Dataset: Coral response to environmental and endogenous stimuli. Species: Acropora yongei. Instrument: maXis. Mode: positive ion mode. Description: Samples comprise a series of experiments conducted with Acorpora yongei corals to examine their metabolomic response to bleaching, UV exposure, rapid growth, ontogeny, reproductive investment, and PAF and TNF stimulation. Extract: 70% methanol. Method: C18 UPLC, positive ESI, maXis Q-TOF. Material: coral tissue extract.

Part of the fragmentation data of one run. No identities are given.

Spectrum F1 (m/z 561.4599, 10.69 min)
559.4720 100
226.9500 42
218.9170 28
558.4498 24
158.9667 23
465.1936 22
559.4162 21
437.8610 21
315.1908 19
503.4793 19
303.1848 18
136.0059 18
422.8828 17
493.3669 17
512.3644 17
519.4796 17
273.1872 17
357.1491 16
559.3578 16
459.3614 15
243.9461 14
497.3445 14

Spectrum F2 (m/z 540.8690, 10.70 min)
200.9496 100
158.9620 27
202.9536 19
311.9416 17
129.9862 15
107.9678 14
226.9438 14
304.0899 14
242.9431 14
301.1368 13
348.9808 13
425.3912 12
221.9753 12
265.9659 11
132.9687 11
327.1635 10
378.9114 10
534.2801 9
266.9633 9
201.9480 7
267.9592 7
173.0740 7

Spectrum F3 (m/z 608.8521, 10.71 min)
200.9511 100
605.5145 39
226.9523 37
265.9619 22
606.5111 19
129.9842 18
240.0920 17
317.1980 17
339.1585 17
242.9188 16
197.9775 16
158.9624 15
493.1867 15
606.3981 15
140.9687 14
276.2521 14
512.3204 14
291.2359 13
339.0815 13
239.0893 12
243.9350 12
268.8368 12

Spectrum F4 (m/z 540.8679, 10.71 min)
200.9510 100
158.9614 50
129.9842 41
226.9505 29
263.2648 19
132.9873 18
135.0034 18
539.3597 18
243.9373 17
265.9645 17
242.9374 15
112.0823 14
197.9663 14
239.2355 14
254.2867 14
337.9501 14
252.8764 13
285.0168 13
336.0795 13
471.2709 13
270.9620 12
201.9512 12

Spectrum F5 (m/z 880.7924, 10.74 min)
226.9503 100
608.8662 78
605.9023 54
430.9156 40
566.8841 37
744.8419 32
809.8634 30
537.8987 29
452.1682 29
431.9094 23
265.9604 22
542.8936 19
472.9321 19
475.3744 18
540.8788 18
295.9375 18
242.9337 17
745.8755 17
537.9663 17
814.9320 17
158.9584 17
401.9567 17

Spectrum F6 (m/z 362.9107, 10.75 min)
158.9636 100
226.9481 50
149.1192 26
184.9807 20
90.9763 20
240.0505 18
232.0589 18
249.1899 17
231.0686 16
242.0475 16
230.0619 15
241.0515 15
242.1032 14
358.7179 13
306.1410 11
357.9117 11
361.2364 11
237.1096 10
226.9786 6

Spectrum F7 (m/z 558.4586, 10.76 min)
226.9500 100
200.9499 89
226.9906 33
301.2059 31
216.9190 29
519.2619 29
555.4315 28
202.9929 26
218.9260 26
372.8691 25
402.3041 25
502.4796 25
513.3831 24
353.0974 24
362.9064 24
353.1684 23
308.9435 23
158.9626 21
387.2510 21
265.9725 20
515.4601 20
196.0804 20

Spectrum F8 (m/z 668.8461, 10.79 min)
226.9539 100
430.9148 49
158.9640 35
603.4958 25
362.9308 25
566.8996 24
294.9383 22
533.4583 17
498.8991 15
225.0076 14
327.8990 14
386.1717 14
555.3561 14
570.8649 14
336.1781 13
569.1638 13
636.9077 13
431.9136 13
626.4786 13
200.9570 13
376.3405 12
601.5003 12

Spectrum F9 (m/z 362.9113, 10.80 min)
158.9635 100
226.9554 40
240.0518 23
90.9781 19
232.0582 19
361.2733 16
216.0133 12
158.9898 11
230.0648 10
149.1203 10
274.2529 10
159.9653 10
361.2317 10
120.9864 9
224.9849 9
242.0556 8
361.2014 8
265.0601 6
275.1039 5

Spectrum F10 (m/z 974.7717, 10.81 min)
226.9511 100
430.9125 69
634.8766 46
566.8931 43
702.8629 34
498.9049 25
362.9239 24
568.9136 21
294.9388 20
431.9055 15
556.8563 14
158.9622 13
500.9278 13
703.8708 12
838.8439 12
398.9135 12
499.9021 12
472.9126 11
267.0890 11
437.1985 10
216.9386 10
495.5615 10

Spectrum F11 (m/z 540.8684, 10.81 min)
200.9535 100
226.9511 48
158.9622 36
265.9669 22
129.9925 18
197.9748 18
266.1498 15
411.3349 15
462.3429 14
243.9412 14
253.0869 14
184.8847 12
250.1541 12
135.0027 12
362.9245 12
173.0780 12
243.2150 12
287.0211 11
539.3196 11
107.9687 11
235.0963 10
485.1610 10

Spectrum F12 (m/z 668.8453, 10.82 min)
226.9535 100
362.9266 49
430.9114 38
394.8952 34
158.9628 28
485.4547 26
599.4625 26
634.8880 24
201.9665 21
635.8920 21
533.4551 18
219.1308 16
603.4927 16
567.9072 15
228.9516 15
259.9301 15
629.3583 15
446.8891 15
326.8962 15
461.8894 15
540.8921 15
601.4713 15

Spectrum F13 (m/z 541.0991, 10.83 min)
200.9546 100
226.9523 36
129.9886 20
237.1395 20
265.9602 18
512.3964 18
135.0054 18
159.9677 18
231.0617 17
238.1089 17
132.9860 16
201.9527 15
244.9815 15
158.9662 15
538.2163 15
539.3851 15
207.0985 13
473.2962 13
338.1356 13
519.2532 13
283.0434 12
473.2336 12

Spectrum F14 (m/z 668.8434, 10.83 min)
226.9501 100
430.9078 78
362.9307 41
158.9673 36
566.8979 28
634.8820 21
634.9308 19
223.1353 18
150.1260 18
498.9291 18
502.8769 18
603.4999 17
294.9398 16
393.2857 16
535.8918 16
533.4746 15
227.9485 15
336.9179 14
363.9456 14
653.5183 14
243.9465 14
265.9586 14

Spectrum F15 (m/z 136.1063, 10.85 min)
121.0880 100
120.0802 64
106.0648 34
134.0948 20
122.0920 9
118.0661 6
107.0717 6
105.0579 5
117.0597 4
93.0716 4
121.1186 4
124.0845 4
91.0642 4
94.0610 4
119.9810 4
91.9747 3
105.0742 3
54.0850 3
96.0849 3
71.9704 3
59.0119 3
117.0662 3

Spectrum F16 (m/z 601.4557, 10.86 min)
226.9512 100
533.4448 30
294.9398 26
381.2952 22
430.9150 22
242.9285 18
230.0586 17
260.9053 16
261.0628 16
200.9547 16
568.9224 16
221.1111 15
490.8919 14
362.9332 14
463.3857 14
158.9622 14
227.9489 14
336.9233 14
265.9604 13
306.2500 13
396.2134 13
431.3488 13

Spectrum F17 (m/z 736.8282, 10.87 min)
226.9501 100
294.9435 46
158.9653 34
430.9163 23
566.8888 22
361.1620 18
634.8953 18
582.3682 17
702.8460 17
531.9063 15
135.0009 15
362.9292 15
622.8781 15
577.3698 14
200.9516 14
336.9289 14
257.9658 13
561.5129 13
603.5843 13
396.8950 13
463.8633 13
582.5027 13

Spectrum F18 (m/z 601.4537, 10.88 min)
226.9488 100
599.4585 45
158.9635 35
565.3535 20
598.8947 17
159.9654 16
582.3970 15
533.4678 15
128.9495 14
397.0854 14
505.3718 14
468.8639 14
362.9379 13
430.9092 13
161.0207 13
200.9558 12
344.8600 12
462.3195 12
533.4785 12
173.1349 12
226.9916 12
495.1075 11

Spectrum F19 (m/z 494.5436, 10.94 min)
158.9644 100
226.9511 68
242.2824 26
242.3056 26
197.0829 25
346.2514 24
386.8142 24
431.2954 24
271.3166 23
492.2778 23
433.2567 22
124.0501 22
129.9845 22
270.3210 22
90.9811 21
275.0500 20
337.1501 20
408.7503 18
491.3466 16
381.2954 15
475.3897 13

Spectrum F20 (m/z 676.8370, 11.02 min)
336.9247 100
226.9501 49
404.9135 42
265.9588 28
430.9131 22
200.9498 20
362.9220 19
338.9300 19
474.9428 18
472.9008 17
540.8704 16
401.9377 14
158.9637 14
260.9328 14
333.9413 14
446.8875 13
379.9109 13
515.8904 13
350.0555 12
352.8874 12
294.9383 12
315.2398 12

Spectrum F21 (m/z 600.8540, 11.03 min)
226.9490 100
294.9331 57
158.9603 48
430.9088 48
362.9219 45
326.8931 32
533.4484 27
90.9787 25
566.8848 25
599.3349 22
400.1349 22
430.9724 21
294.3098 20
566.9322 18
50.9341 18
497.3259 18
581.4339 18
200.9533 17
328.8895 16
245.1532 16
455.2367 16
519.8598 16

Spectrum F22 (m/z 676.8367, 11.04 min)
336.9286 100
265.9621 82
404.9135 68
472.8974 36
226.9487 35
294.9285 33
200.9524 30
401.9364 29
270.9846 29
362.9275 28
363.0937 26
405.9103 24
447.9194 24
469.9229 24
540.8823 24
158.9641 21
129.9836 19
307.1703 19
436.0823 18
502.8609 17
607.5222 17
674.5675 17

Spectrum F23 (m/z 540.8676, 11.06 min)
200.9522 100
129.9867 63
226.9486 41
158.9646 29
443.2776 20
132.9662 19
239.9605 18
277.2101 18
180.1043 17
294.9510 17
270.0140 17
333.2012 16
267.8795 15
295.2347 15
270.9927 14
197.9756 14
451.2717 13
537.3932 12
201.9747 12
265.9644 12
336.9279 12
135.0013 11

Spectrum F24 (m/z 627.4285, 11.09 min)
559.4706 100
226.9507 42
561.4774 29
560.4704 28
298.9107 25
359.2164 17
208.9455 17
218.9192 15
420.8743 15
230.9270 14
362.9300 13
367.8947 13
336.9071 12
624.4854 12
242.9282 12
211.0219 11
200.9424 11
268.1684 11
217.0019 11
553.4395 11
562.4911 11
430.9102 11

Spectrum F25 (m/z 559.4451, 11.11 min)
557.4531 100
158.9604 75
226.9495 75
162.9461 50
352.9013 48
204.0731 47
218.9216 46
197.9783 43
129.9870 40
335.2213 40
287.1555 39
137.0648 37
308.8999 37
216.9247 35
217.1229 34
298.9359 34
336.7415 32
349.1540 31
284.2927 30
499.3380 29
357.1495 28
388.0841 28

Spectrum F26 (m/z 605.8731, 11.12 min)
200.9511 100
265.9624 50
226.9537 47
129.9856 28
266.9747 23
310.9355 22
378.9021 22
362.8480 20
517.4888 20
106.9473 19
311.9365 19
558.2463 19
603.5957 19
584.2107 18
207.0978 18
243.9390 18
197.9732 17
336.9188 17
487.4027 16
585.4957 16
281.9319 16
516.4210 16

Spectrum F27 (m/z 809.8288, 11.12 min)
226.9517 100
265.9629 57
200.9476 43
404.9091 37
158.9672 32
806.6161 31
430.9159 23
336.9312 22
121.0694 18
401.9405 18
391.2151 18
469.9225 17
754.1874 17
135.0059 17
605.9792 17
539.6052 17
280.9570 16
135.1077 16
768.5749 16
651.8688 15
745.0443 15
227.9585 15

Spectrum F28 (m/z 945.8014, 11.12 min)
226.9505 100
540.8862 45
362.9248 43
430.9190 38
608.8732 34
498.9015 31
469.9222 26
540.9374 26
855.8205 24
473.9033 24
337.1251 21
265.9611 20
676.8571 20
769.5794 19
559.4534 19
200.9464 18
336.9239 18
448.8889 18
702.5735 17
472.9020 16
651.8636 16
715.8552 16

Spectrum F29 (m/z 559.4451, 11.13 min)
226.9524 100
158.9661 55
557.4625 40
218.9172 34
492.2490 21
299.1948 21
557.3782 20
200.9469 20
286.9607 19
333.1947 18
473.4281 17
366.9013 17
311.0381 17
160.0129 16
352.8947 16
449.3718 16
357.1433 15
360.2907 15
208.8836 15
361.2660 15
431.3552 15
216.9245 15

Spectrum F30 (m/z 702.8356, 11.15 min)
226.9507 100
362.9275 24
158.9646 19
294.9412 11
430.9139 10
363.9365 5
566.8749 5
227.9573 5
90.9779 4
167.0053 4
245.0866 4
602.5253 4
668.2968 4
369.9104 4
498.8958 4
295.9394 3
303.9911 3
699.3802 3
672.9610 3
352.8901 3
378.8943 3
433.2616 3
